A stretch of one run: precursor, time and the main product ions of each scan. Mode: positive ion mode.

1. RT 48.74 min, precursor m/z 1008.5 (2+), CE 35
- Strong, >20%: 951.3, 836.7, 1201.8, 1045.7, 932.6, 971.6, 1084.7, 758.6, 845.7, 1314.9
- Weak, <20%: 991.0, 780.2, 1240.7, 1171.7, 702.4, 991.7, 942.6, 993.6

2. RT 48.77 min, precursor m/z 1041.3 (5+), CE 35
- Strong, >20%: 1201.3, 1158.4, 1202.0, 1205.2, 1023.4, 1161.7, 1129.7, 1179.4, 1024.8, 1157.5, 927.2, 1206.8, 1011.5, 1297.2, 1008.1, 1187.7, 1196.8, 1028.4

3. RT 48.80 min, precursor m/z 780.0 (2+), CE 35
- Strong, >20%: 762.5, 932.6, 1045.6, 761.5, 514.4, 601.4, 758.5, 658.2, 751.5, 666.4, 664.5, 551.3, 771.3, 845.6
- Weak, <20%: 627.4, 744.3, 1201.8, 480.4

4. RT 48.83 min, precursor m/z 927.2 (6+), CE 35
- Strong, >20%: 1201.4, 904.0, 1129.6, 900.5, 1144.5, 780.2, 968.5, 996.8, 1157.8, 1296.8, 758.6, 957.6, 858.6, 1110.7, 854.0, 911.1, 896.4, 1008.9

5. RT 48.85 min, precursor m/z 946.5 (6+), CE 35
- Strong, >20%: 979.8, 928.5, 929.7, 902.5, 1118.0, 923.4, 920.5, 1336.3, 1210.8, 763.8, 1266.1, 878.3, 665.0, 897.8, 1525.8, 847.6
- Weak, <20%: 1323.6, 776.2

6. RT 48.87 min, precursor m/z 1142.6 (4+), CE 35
- Strong, >20%: 1438.2, 1202.1, 951.5, 1045.7, 932.6, 1437.4, 959.2, 1201.3, 1429.2, 1251.3, 1259.1, 758.5, 1213.5, 1111.1, 1130.0, 1289.1, 1332.3, 1338.1

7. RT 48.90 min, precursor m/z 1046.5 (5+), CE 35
- Strong, >20%: 1028.8, 1208.3, 1164.9, 1029.8, 1203.7, 1199.6, 1016.7, 1002.9, 1212.9, 1032.7, 979.5
- Weak, <20%: 1216.7, 1227.1, 1282.5, 1214.3, 1012.2, 1010.7, 1011.4

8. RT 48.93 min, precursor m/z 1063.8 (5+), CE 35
- Strong, >20%: 1201.4, 1045.8, 1179.6, 1034.1, 1158.4, 1157.7, 1429.7, 1259.7, 1107.4, 1046.6, 953.7
- Weak, <20%: 1130.1, 1031.9, 1246.0, 1047.8, 1291.1, 974.2, 932.7

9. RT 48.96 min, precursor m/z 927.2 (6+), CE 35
- Strong, >20%: 904.0, 1201.5, 1157.9, 968.4, 900.2, 780.2, 758.6, 858.5, 1138.3, 957.4, 854.1, 972.9, 1179.4, 1144.3, 1296.8, 1129.2, 1129.8, 996.7

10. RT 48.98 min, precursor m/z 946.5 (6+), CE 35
- Strong, >20%: 925.7, 928.7, 929.7, 924.4, 909.3, 886.9, 830.6, 1115.4, 595.7, 854.1, 1776.1, 1181.4, 565.0, 839.4, 918.8, 759.4, 1048.8, 1105.0

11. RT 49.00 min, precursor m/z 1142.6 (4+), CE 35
- Strong, >20%: 1437.7, 1201.7, 1438.7, 951.5, 932.7, 1213.6, 958.9, 836.7, 1045.7, 1429.8, 1259.5, 758.6, 1202.6, 1332.3
- Weak, <20%: 1289.0, 1110.9, 1338.3, 1250.9

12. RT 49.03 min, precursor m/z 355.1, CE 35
- Strong, >20%: 267.0
- Weak, <20%: 285.0

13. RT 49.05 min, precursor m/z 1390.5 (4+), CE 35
- Strong, >20%: 1632.9, 1437.8, 1561.8, 1481.2, 1201.7, 1343.7, 1505.6, 1518.5, 1316.0, 1556.0, 1595.5, 1480.5, 1594.6, 951.6, 1670.5, 1344.4, 1438.7, 932.6

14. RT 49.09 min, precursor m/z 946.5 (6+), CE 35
- Strong, >20%: 1044.3, 1134.5, 1010.4, 1044.9, 1011.1, 996.1, 915.6, 929.2, 819.9, 1237.3, 976.7, 1223.3, 1196.0, 1077.1, 1022.7, 897.4, 1009.7, 495.3

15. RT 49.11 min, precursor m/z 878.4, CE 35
- Strong, >20%: 860.8, 861.6, 850.6, 765.5, 860.0, 843.6, 779.5
- Weak, <20%: 833.5, 551.4, 761.4, 849.9, 664.6, 764.6, 763.5, 650.5, 762.6, 692.7, 666.4

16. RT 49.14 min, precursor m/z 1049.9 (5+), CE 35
- Strong, >20%: 1212.3, 1169.2, 1016.7, 1208.2
- Weak, <20%: 1203.6, 1141.1, 1032.2, 1190.5, 1164.8, 1245.4, 1028.7, 1012.3, 1096.1, 1024.1, 1031.2, 1207.4, 1030.0, 1236.6

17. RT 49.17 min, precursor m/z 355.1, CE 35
- Strong, >20%: 267.0
- Weak, <20%: 285.0, 339.2

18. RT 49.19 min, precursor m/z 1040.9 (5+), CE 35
- Strong, >20%: 1201.4, 1158.1, 1196.6, 1205.7, 1023.2, 1204.7, 1159.0, 1143.9, 1189.7, 1202.4
- Weak, <20%: 1179.5, 985.9, 1197.6, 1006.5, 1161.4, 1017.1, 1022.0, 1024.1

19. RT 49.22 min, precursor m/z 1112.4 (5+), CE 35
- Strong, >20%: 1225.4, 1201.8, 1196.7, 959.2, 1053.6, 1253.7, 1171.8, 1438.0, 1220.7, 1343.9, 1282.3, 1438.7, 1045.8, 951.9, 836.8, 1281.6, 1334.7, 932.6

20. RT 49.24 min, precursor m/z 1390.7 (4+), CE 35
- Strong, >20%: 1481.1, 1561.4, 1594.6, 1202.0, 1437.6, 1523.9, 1343.5, 1627.3, 1670.9, 1201.3, 1438.3, 1344.3, 951.1, 1475.4, 1045.7, 1506.3, 1580.2, 1595.3

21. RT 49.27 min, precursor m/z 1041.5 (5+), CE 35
- Strong, >20%: 1201.4, 1157.9, 1179.3, 1196.8, 1023.8, 1129.6, 1200.6, 1020.2, 1023.0, 1205.2, 968.4, 1194.4, 1111.1, 1186.3, 1134.1, 1202.3, 1297.3
- Weak, <20%: 1192.2

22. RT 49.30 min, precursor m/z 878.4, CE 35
- Strong, >20%: 861.6, 860.6, 850.4, 765.5, 833.6
- Weak, <20%: 843.6, 650.3, 764.8, 859.5, 779.6, 761.4, 551.3, 664.6, 748.5, 692.6, 741.6, 746.4, 842.6

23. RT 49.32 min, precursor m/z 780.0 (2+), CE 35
- Strong, >20%: 762.3, 932.6, 761.4, 1045.7, 758.4, 514.5, 551.3, 751.4, 601.8, 664.4, 666.4, 763.3, 480.4, 845.6, 933.6, 627.6, 658.0, 771.3

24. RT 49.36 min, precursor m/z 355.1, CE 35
- Strong, >20%: 267.0
- Weak, <20%: 284.9, 339.1

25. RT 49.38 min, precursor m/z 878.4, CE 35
- Strong, >20%: 861.6, 860.6, 765.6, 850.7
- Weak, <20%: 859.8, 850.0, 833.5, 551.3, 843.6, 779.5, 761.4, 650.6, 763.9, 692.7, 664.5, 749.5, 666.5, 748.5

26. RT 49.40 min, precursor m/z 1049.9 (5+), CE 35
- Strong, >20%: 1212.3, 1168.9
- Weak, <20%: 1297.1, 1142.8, 1023.0, 1018.2, 1094.5, 1297.9, 1031.6, 1024.1, 1013.2, 1207.9, 1014.4, 1167.7, 1025.1, 1111.9, 1009.6, 927.2

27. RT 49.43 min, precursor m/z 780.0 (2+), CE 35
- Strong, >20%: 762.5, 932.6, 761.5, 1045.7, 514.4, 758.5, 664.5, 551.3, 601.7, 751.5, 763.4, 658.3, 666.4, 480.3, 933.7
- Weak, <20%: 845.6, 771.4, 714.7

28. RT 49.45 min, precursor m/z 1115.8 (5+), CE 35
- Strong, >20%: 1099.8, 1103.3, 964.5, 1200.7, 1229.1, 959.5, 1094.4, 1286.0, 1257.6
- Weak, <20%: 758.5, 1100.8, 1224.6, 1229.7, 1445.9, 1344.4, 951.4, 1175.7, 1201.6

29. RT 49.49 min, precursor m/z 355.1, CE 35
- Strong, >20%: 267.0
- Weak, <20%: 284.9

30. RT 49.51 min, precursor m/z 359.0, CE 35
- Strong, >20%: 341.0, 270.0, 269.1
- Weak, <20%: 342.2, 271.1, 317.0, 327.1, 340.0, 268.1, 358.9, 287.2, 288.0

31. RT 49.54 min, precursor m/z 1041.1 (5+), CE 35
- Strong, >20%: 1201.2, 1157.8, 1161.8, 1014.9, 1196.8, 1130.7, 1205.8, 1179.6, 1023.2, 995.0, 1024.8, 1221.0
- Weak, <20%: 1024.1, 1011.7, 1193.1, 974.4, 1087.3, 988.2

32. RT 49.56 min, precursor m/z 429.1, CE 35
- Strong, >20%: 341.1
- Weak, <20%: 358.7, 411.1, 319.0

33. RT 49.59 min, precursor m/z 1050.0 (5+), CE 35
- Strong, >20%: 1212.6, 1168.8, 1208.0, 1032.6, 1169.5, 1031.7, 1140.5, 1035.8, 837.4
- Weak, <20%: 1021.5, 1196.5, 1018.2, 1011.6, 1231.7, 981.3, 1297.2, 1390.7, 1038.4

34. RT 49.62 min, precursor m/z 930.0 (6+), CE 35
- Strong, >20%: 903.6, 1205.2, 907.0, 758.6, 1200.8, 858.5, 1133.4, 960.8, 1144.3, 911.4, 854.1, 968.7, 1149.7, 1179.0, 1183.3, 912.5, 1037.1, 914.9

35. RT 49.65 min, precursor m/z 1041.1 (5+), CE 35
- Strong, >20%: 1201.1, 1158.2, 1205.4, 1179.5, 1297.3, 1008.1, 1201.7, 1196.6, 899.8, 1020.8, 1197.4, 1012.0
- Weak, <20%: 1339.1, 1022.5, 1271.9, 1233.2, 1182.3, 1206.2

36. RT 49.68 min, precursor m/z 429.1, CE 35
- Strong, >20%: 341.1
- Weak, <20%: 358.7, 411.1, 319.0

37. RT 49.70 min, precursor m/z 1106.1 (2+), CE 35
- Strong, >20%: 928.7, 1091.7, 1283.6, 1807.8, 1440.8, 1063.6, 1088.9, 1201.6, 1090.9
- Weak, <20%: 1265.9, 1258.9, 1429.2, 1448.2, 1238.7, 1242.0, 1353.7, 1070.1, 958.8

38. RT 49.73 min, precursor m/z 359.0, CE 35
- Strong, >20%: 341.0, 270.0
- Weak, <20%: 269.1, 271.1, 327.1, 342.1, 358.9, 317.9, 268.1, 287.1

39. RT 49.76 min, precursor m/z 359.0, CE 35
- Strong, >20%: 341.1, 270.0
- Weak, <20%: 340.3, 269.1, 327.0, 271.1, 342.3, 268.0, 313.2, 339.1, 245.2, 287.1, 288.1

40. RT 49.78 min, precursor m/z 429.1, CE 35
- Strong, >20%: 341.0
- Weak, <20%: 358.8, 411.3, 357.9, 318.9

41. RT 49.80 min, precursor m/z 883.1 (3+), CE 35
- Strong, >20%: 1168.1, 1138.7, 1051.0, 865.4, 871.2, 854.4, 1124.5, 1247.3, 862.6, 872.0, 913.2, 1218.7, 1168.9, 986.2, 864.4, 987.0, 1051.9, 1139.5

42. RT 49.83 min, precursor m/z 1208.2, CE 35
- Strong, >20%: 1189.4, 1164.8, 1175.2, 1190.7, 1097.1, 1187.7, 1173.4, 981.5, 927.6, 1110.0, 1172.5, 1085.2, 969.6, 1179.0, 1096.0, 1136.7, 1045.8, 1002.9

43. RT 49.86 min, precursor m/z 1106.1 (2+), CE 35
- Strong, >20%: 928.6, 1091.5, 1283.7, 1440.9, 1332.8, 1086.2, 1201.8, 1429.4, 1193.6, 1265.7, 1063.7, 753.2, 1076.2, 999.6
- Weak, <20%: 1807.8, 1092.9, 1172.1, 1206.0

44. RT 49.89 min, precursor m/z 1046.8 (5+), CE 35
- Strong, >20%: 1165.1, 1208.1, 1028.7, 1186.5, 1024.8, 1212.3, 1020.4, 1026.2, 1250.5, 1029.7
- Weak, <20%: 1203.7, 1027.9, 1245.9, 1204.4, 1213.4, 1131.4, 1315.0, 1152.1

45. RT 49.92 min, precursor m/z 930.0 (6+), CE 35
- Strong, >20%: 903.7, 907.1, 1200.8, 758.5, 1205.5, 960.8, 917.7, 911.4, 896.9, 853.9, 912.3, 1133.5, 882.2, 991.3, 973.1, 1139.7, 915.5, 1144.2

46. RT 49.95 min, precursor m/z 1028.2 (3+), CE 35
- Strong, >20%: 1261.1
- Weak, <20%: 1006.4, 1106.1, 1260.3, 1106.7, 1363.0, 1334.8, 1442.3, 1010.6, 1050.2, 961.7, 1163.3, 545.4

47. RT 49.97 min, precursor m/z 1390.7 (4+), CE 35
- Strong, >20%: 1201.6, 1594.6, 1437.8, 951.2, 1580.2, 1480.7, 1438.6, 1505.8, 1561.8, 1613.8, 1202.4, 779.7, 1627.0, 1343.8, 1316.1, 1506.5, 1589.8, 1481.6

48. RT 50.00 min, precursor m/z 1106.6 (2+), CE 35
- Strong, >20%: 928.8, 1283.6, 1091.7, 1238.5, 1201.8, 1088.7, 1063.8, 1074.9
- Weak, <20%: 1808.0, 1265.9, 959.6, 1440.7, 1193.5, 1261.3, 1031.5, 1036.0, 1120.8, 1087.6

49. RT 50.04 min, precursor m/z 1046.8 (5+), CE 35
- Strong, >20%: 1208.7, 1164.9, 1186.5, 1203.9, 1207.9, 1136.3, 1212.7, 1187.1, 1028.6, 1241.5
- Weak, <20%: 1032.8, 1013.8, 1000.2, 1014.8, 1030.0, 1190.8, 1165.7, 966.7

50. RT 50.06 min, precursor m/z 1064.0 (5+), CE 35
- Strong, >20%: 1201.2, 1179.5, 1158.0
- Weak, <20%: 1034.1, 1046.9, 1196.9, 1045.6, 1260.0, 1050.6, 515.4, 1037.8, 1180.2, 1048.3, 602.3, 1148.0, 1162.3, 1264.5, 1090.5

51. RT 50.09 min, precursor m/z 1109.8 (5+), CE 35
- Strong, >20%: 1221.5, 1167.4, 1192.2, 1248.9, 1253.7, 1328.5, 1220.6, 1171.4, 1225.3, 1093.6, 670.6, 1045.8, 1284.3, 1258.4, 1164.8, 758.7, 951.4, 1329.3

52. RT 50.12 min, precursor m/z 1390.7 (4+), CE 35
- Strong, >20%: 1594.8, 1561.8, 1201.9, 1524.3, 1670.6, 1437.7, 1334.6, 1428.7, 951.2, 1589.3, 1438.5, 1821.5, 1627.6, 1343.5, 1316.8, 1709.3, 1364.1, 1702.8

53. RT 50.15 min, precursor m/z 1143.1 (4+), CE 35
- Strong, >20%: 1201.5, 1438.6, 1437.6, 1251.3, 932.7, 951.5, 1202.5, 1045.8, 1429.6, 1338.2, 1085.4, 1259.2, 959.0, 1213.6, 1559.8, 836.9, 758.5, 1076.1

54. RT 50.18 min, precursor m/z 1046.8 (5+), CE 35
- Strong, >20%: 1208.2, 1164.7, 1186.4, 1204.0, 1029.1, 1199.7, 1169.4, 1029.8, 1165.3, 1136.9, 1028.0, 1198.7
- Weak, <20%: 1125.2, 1033.2, 1179.4, 1187.3, 1197.3, 980.0

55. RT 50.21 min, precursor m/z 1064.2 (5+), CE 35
- Strong, >20%: 1201.3, 1179.6, 1158.0, 1196.8, 1034.1, 1129.8
- Weak, <20%: 1268.5, 1032.0, 1006.3, 1260.1, 1050.6, 1026.8, 1044.3, 959.6, 1292.3, 1458.1, 1037.6, 602.3

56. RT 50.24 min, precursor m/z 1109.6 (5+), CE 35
- Strong, >20%: 1220.8, 1221.7, 1167.7, 1139.1, 1323.2, 1430.1, 1184.9, 959.3, 1202.2, 1429.3, 1032.3, 1050.1, 1431.0, 1171.4, 1041.6, 1091.2, 1321.8, 1329.5

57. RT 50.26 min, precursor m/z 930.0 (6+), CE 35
- Strong, >20%: 1205.6, 1200.9, 758.6, 960.9, 907.2, 904.0, 858.5, 1133.8, 1144.3, 1138.3, 998.8, 912.1, 1161.7, 1110.7, 854.0, 911.0, 918.2, 968.5

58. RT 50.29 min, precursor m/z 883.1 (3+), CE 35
- Strong, >20%: 871.4, 1168.1, 865.8, 1125.2, 1124.5, 864.8, 1051.0, 1138.5, 1168.8, 854.0, 986.8, 1247.5, 1139.2, 1218.8, 821.3
- Weak, <20%: 912.8, 862.5, 913.5

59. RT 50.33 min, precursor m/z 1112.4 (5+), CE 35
- Strong, >20%: 1225.4, 1053.3, 1438.0, 1201.6, 1171.6, 1196.3, 1282.1, 1253.6, 959.5, 932.7, 1197.1, 1343.7, 1220.7, 1335.2, 836.9, 1045.7, 1249.0, 1202.6

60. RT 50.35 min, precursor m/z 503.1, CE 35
- Strong, >20%: 281.1, 415.2
- Weak, <20%: 485.2, 341.1, 484.4, 221.1, 298.7, 444.1, 483.2, 409.0

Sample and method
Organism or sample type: Homo sapiens
Acquired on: Thermo LTQ XL
Study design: In-gel proteomic characterization of pooled exercise-induced sweat to deepen coverage of the sweat protein content. Pooled sweat was separated on two SDS-PAGE gels with different loading (peptide-based vs protein-based), and gel slices were analysed.
Sample: fraction: gel slice H; treatment: exercise on treadmill; method: gel loaded with 2ug_Protein; material: sweat
Data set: The in-gel proteomic characterization of exercise-induced sweat - (part III)
Repository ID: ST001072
